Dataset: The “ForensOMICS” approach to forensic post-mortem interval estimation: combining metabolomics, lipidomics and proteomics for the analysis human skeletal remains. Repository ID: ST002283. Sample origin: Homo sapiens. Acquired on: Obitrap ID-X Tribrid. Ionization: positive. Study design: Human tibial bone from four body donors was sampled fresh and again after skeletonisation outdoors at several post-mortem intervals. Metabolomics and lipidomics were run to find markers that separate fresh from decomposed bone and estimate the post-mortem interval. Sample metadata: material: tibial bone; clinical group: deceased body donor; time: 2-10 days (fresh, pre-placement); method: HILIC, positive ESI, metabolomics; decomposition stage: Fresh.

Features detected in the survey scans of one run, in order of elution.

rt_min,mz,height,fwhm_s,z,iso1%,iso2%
3.56,710.494,4.3e4,9,-,-,-
3.56,474.290,4.1e4,16,-,-,-
3.56,379.249,3.8e4,5,-,-,-
3.56,464.299,3.8e4,29,-,-,-
3.56,994.751,3.6e4,3,-,-,-
3.56,139.987,3.5e4,25,-,-,-
3.56,266.112,3.5e4,3,-,-,-
3.56,697.440,3.5e4,7,-,-,-
3.57,138.091,2.6e5,3,-,-,-
3.57,295.137,8.7e4,7,-,-,-
3.57,179.970,7.4e4,5,-,-,-
3.57,607.762,7.0e4,6,-,-,-
3.57,902.625,5.2e4,6,-,-,-
3.57,804.488,5.1e4,6,-,-,-
3.57,583.743,4.4e4,16,-,-,-
3.59,146.980,1.8e5,109,-,-,-
3.59,111.091,1.0e5,8,-,-,-
3.59,273.155,5.4e4,6,-,-,-
3.59,184.985,5.2e4,10,-,-,-
3.59,383.265,5.1e4,6,-,-,-
3.59,569.068,4.7e4,5,-,-,-
3.59,116.460,4.6e4,3,-,-,-
3.59,187.057,4.2e4,6,-,-,-
3.59,180.990,3.8e4,4,-,-,-
3.59,528.314,3.7e4,7,-,-,-
3.59,201.240,3.4e4,17,-,-,-
3.59,684.200,3.3e4,6,-,-,-
3.59,240.152,3.2e4,11,-,-,-
3.60,147.091,2.5e5,4,-,-,-
3.60,770.548,2.5e5,10,-,-,-
3.60,858.099,1.7e5,6,-,-,-
3.60,992.743,1.7e5,12,-,-,-
3.60,879.611,1.3e5,6,1,44,-
3.60,660.985,1.2e5,5,-,-,-
3.60,832.634,1.2e5,11,1,46,-
3.60,821.569,1.1e5,10,1,48,-
3.60,696.436,1.0e5,9,-,-,-
3.60,836.588,9.8e4,7,2,58,-
3.60,843.581,9.6e4,10,-,-,-
3.60,964.713,9.4e4,6,-,-,-
3.60,778.546,9.2e4,12,-,-,-
3.60,923.637,8.2e4,4,-,-,-
3.60,524.451,7.7e4,12,-,-,-
3.60,887.607,7.2e4,8,-,-,-
3.60,452.394,7.1e4,22,-,-,-
3.60,865.595,6.9e4,7,2,82,-
3.60,512.415,6.8e4,16,1,43,-
3.60,583.074,6.6e4,12,-,-,-
3.60,945.649,6.0e4,6,2,82,-
3.60,171.076,5.7e4,4,-,-,-
3.60,665.795,5.5e4,7,-,-,-
3.60,848.514,5.2e4,12,-,-,-
3.60,483.408,4.8e4,7,-,-,-
3.60,305.302,4.8e4,5,-,-,-
3.60,430.264,4.6e4,8,-,-,-
3.60,540.330,4.5e4,12,2,59,-
3.60,757.034,4.4e4,7,-,-,-
3.60,496.304,4.4e4,8,-,-,-
3.60,196.126,3.9e4,35,-,-,-
3.60,386.239,3.8e4,4,-,-,-
3.60,578.746,3.6e4,12,-,-,-
3.60,950.724,3.5e4,9,-,-,-
3.60,354.285,3.5e4,6,-,-,-
3.60,732.510,3.2e4,6,-,-,-
3.60,139.094,3.1e4,4,-,-,-
3.61,174.123,2.5e5,5,-,-,-
3.61,237.084,5.6e4,5,-,-,-
3.61,627.435,5.5e4,3,-,-,-
3.61,625.727,4.4e4,11,-,-,-
3.61,314.170,3.5e4,22,-,-,-
3.61,600.467,3.5e4,8,-,-,-
3.61,398.203,3.4e4,4,-,-,-
3.62,215.102,4.7e4,6,-,-,-
3.62,229.118,4.2e4,7,-,-,-
3.64,251.100,3.8e4,4,-,-,-
3.64,584.856,3.6e4,12,-,-,-
3.65,186.076,6.6e4,4,-,-,-
3.65,281.124,4.3e4,4,-,-,-
3.65,228.268,4.0e4,4,-,-,-
3.65,140.070,3.9e4,12,-,-,-
3.67,173.461,1.4e5,6,-,-,-
3.67,188.128,1.2e5,6,-,-,-
3.67,584.356,9.3e4,8,-,-,-
3.67,513.817,7.1e4,5,-,-,-
3.67,299.171,6.6e4,6,-,-,-
3.67,217.105,6.3e4,6,-,-,-
3.67,606.368,6.1e4,11,2,67,-
3.67,453.343,5.9e4,6,-,-,-
3.67,113.107,5.5e4,6,-,-,-
3.67,321.153,5.3e4,6,-,-,-
3.67,226.068,4.9e4,8,-,-,-
3.67,892.540,4.8e4,5,-,-,-
3.67,268.129,4.5e4,6,-,-,-
3.67,523.669,4.3e4,3,-,-,-
3.67,393.210,4.1e4,12,-,-,-
3.67,673.411,3.9e4,4,-,-,-
3.67,290.111,3.7e4,2,-,-,-
3.67,117.138,3.6e4,11,-,-,-
3.69,322.137,3.4e4,6,-,-,-
3.71,524.371,1.4e5,6,1,26,-
3.71,628.382,7.8e4,11,2,79,-
3.71,636.779,7.0e4,5,3,79,-
3.71,225.123,3.7e4,5,-,-,-
3.71,567.695,3.3e4,3,-,-,-
3.72,480.344,2.4e5,4,1,27,-
3.72,814.073,2.1e5,5,-,-,-
3.72,116.070,1.8e5,5,-,-,-
3.72,592.752,1.6e5,3,-,-,-
3.72,709.443,1.5e5,3,2,63,-
3.72,721.505,1.5e5,3,1,57,-
3.72,712.507,1.4e5,12,-,-,-
3.72,607.428,1.4e5,3,-,-,-
3.72,602.441,1.3e5,5,-,-,-
3.72,122.071,1.3e5,5,-,-,-
3.72,599.880,1.2e5,2,-,-,-
3.72,876.659,1.2e5,5,-,-,-
3.72,901.623,1.1e5,2,2,75,-
3.72,539.383,1.0e5,5,-,-,-
3.72,570.456,9.7e4,2,-,-,-
3.72,844.083,9.3e4,2,2,55,-
3.72,616.958,9.1e4,12,-,-,-
3.72,650.394,9.1e4,2,2,70,-
3.72,621.893,9.0e4,12,2,54,-
3.72,753.469,8.9e4,3,1,58,-
3.72,300.155,8.0e4,5,-,-,-
3.72,672.408,7.8e4,11,2,56,-
3.72,583.074,7.7e4,2,3,147,-
3.72,800.558,7.6e4,3,-,-,-
3.72,622.439,7.2e4,6,-,-,-
3.72,594.945,6.2e4,14,-,-,-
3.72,206.174,5.9e4,2,-,-,-
3.72,789.611,5.6e4,3,-,-,-
3.72,760.461,5.6e4,5,-,-,-
3.72,888.108,5.5e4,3,-,-,-
3.72,149.107,5.4e4,3,-,-,-
3.72,713.009,5.0e4,11,-,-,-
3.72,910.121,5.0e4,2,-,-,-
3.72,564.070,4.8e4,5,-,-,-
3.72,501.382,4.8e4,5,-,-,-
3.72,732.459,4.8e4,3,-,-,-
3.72,688.434,4.6e4,12,-,-,-
3.72,580.930,4.6e4,9,-,-,-
3.72,624.955,4.5e4,4,-,-,-
3.72,776.484,4.4e4,2,-,-,-
3.72,528.906,4.3e4,2,-,-,-
3.72,697.439,4.3e4,3,-,-,-
3.72,602.942,4.3e4,3,-,-,-
3.72,179.063,3.9e4,64,-,-,-
3.72,467.802,3.9e4,12,-,-,-
3.72,492.377,3.6e4,7,-,-,-
3.72,608.095,3.5e4,3,-,-,-
3.72,906.698,3.5e4,14,-,-,-
3.72,254.113,3.2e4,7,-,-,-
3.72,215.175,3.2e4,5,-,-,-
3.73,217.154,9.1e4,6,-,-,-
3.73,240.134,3.9e4,8,-,-,-
3.73,244.128,3.3e4,6,-,-,-
3.74,173.458,1.2e5,2,-,-,-
3.74,286.139,5.4e4,6,-,-,-
3.75,141.065,1.1e5,5,-,-,-
3.75,259.049,1.1e5,7,-,-,-
3.75,308.121,6.7e4,5,-,-,-
3.75,252.095,5.6e4,5,-,-,-
3.76,269.113,6.5e4,5,-,-,-
3.76,128.070,4.8e4,4,-,-,-
3.76,553.486,3.9e4,7,-,-,-
3.76,157.097,3.7e4,5,-,-,-
3.76,149.071,3.4e4,30,-,-,-
3.76,204.138,3.2e4,10,-,-,-
3.76,924.640,3.1e4,4,-,-,-
3.77,150.077,5.4e4,5,-,-,-
3.77,114.102,5.1e4,5,-,-,-
3.77,494.318,4.0e4,15,-,-,-
3.77,115.075,3.3e4,6,-,-,-
3.77,138.055,3.2e4,6,-,-,-
3.78,105.070,9.4e4,4,-,-,-
3.78,135.091,6.4e4,4,-,-,-
3.78,694.420,4.1e4,14,-,-,-
3.78,637.114,3.2e4,3,-,-,-
3.80,122.096,3.8e4,6,-,-,-
3.80,242.113,3.4e4,29,-,-,-
3.82,627.435,3.3e4,18,-,-,-
3.84,184.108,1.9e5,5,-,-,-
3.85,166.097,8.4e4,6,-,-,-
3.85,186.123,3.4e4,4,-,-,-
3.86,369.250,7.7e4,8,1,25,-
3.86,215.175,5.2e4,5,-,-,-
3.86,293.243,4.8e4,4,-,-,-
3.87,690.493,1.7e5,4,-,-,-
3.87,113.107,1.7e5,3,-,-,-
3.87,550.418,1.6e5,11,2,37,-
3.87,483.376,1.6e5,9,-,-,-
3.87,621.769,1.4e5,4,-,-,-
3.87,822.070,1.3e5,6,-,-,-
3.87,469.360,1.1e5,3,-,-,-
3.87,836.587,1.0e5,8,-,-,-
3.87,370.208,1.0e5,9,-,-,-
3.87,749.037,9.9e4,7,-,-,-
3.87,173.458,8.7e4,4,-,-,-
3.87,921.688,8.2e4,3,-,-,-
